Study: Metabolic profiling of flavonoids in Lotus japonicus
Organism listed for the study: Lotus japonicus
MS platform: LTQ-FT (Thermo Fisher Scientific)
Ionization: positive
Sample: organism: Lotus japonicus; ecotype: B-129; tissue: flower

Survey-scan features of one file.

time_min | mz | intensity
19.26 | 249.2058 | 2.8e4
19.26 | 409.1408 | 2.1e4
19.28 | 810.3892 | 5.7e4
19.31 | 249.2058 | 2.4e4
19.31 | 439.1921 | 2.2e4
19.32 | 400.6494 | 1.8e4
19.34 | 266.2324 | 1.9e4
19.35 | 1119.7249 | 6.0e4
19.38 | 278.1409 | 8.3e4
19.38 | 1125.6371 | 8.3e4
19.40 | 266.2323 | 1.9e4
19.43 | 249.2058 | 3.4e4
19.43 | 814.9872 | 1.9e4
19.46 | 1139.6506 | 1.1e5
19.46 | 561.8315 | 1.8e4
19.49 | 1141.6574 | 2.5e4
19.49 | 816.9846 | 2.2e4
19.49 | 266.2324 | 2.0e4
19.50 | 420.1450 | 4.0e4
19.50 | 287.1633 | 3.0e4
19.51 | 1118.7215 | 8.9e4
19.51 | 249.2058 | 2.7e4
19.53 | 1103.6591 | 2.4e4
19.54 | 376.0379 | 5.2e4
19.54 | 266.2323 | 2.0e4
19.54 | 501.2053 | 1.7e4
19.55 | 611.2869 | 2.1e4
19.56 | 378.0350 | 5.1e4
19.56 | 562.3414 | 3.0e4
19.57 | 518.1940 | 2.2e4
19.59 | 283.0975 | 2.4e4
19.59 | 579.6971 | 1.9e4
19.60 | 531.2106 | 6.6e4
19.60 | 868.1959 | 3.4e4
19.60 | 269.0958 | 3.5e4
19.60 | 433.6067 | 1.9e4
19.60 | 842.2428 | 1.7e4
19.61 | 1104.7037 | 1.8e4
19.62 | 425.1917 | 2.8e4
19.62 | 417.1266 | 2.6e4
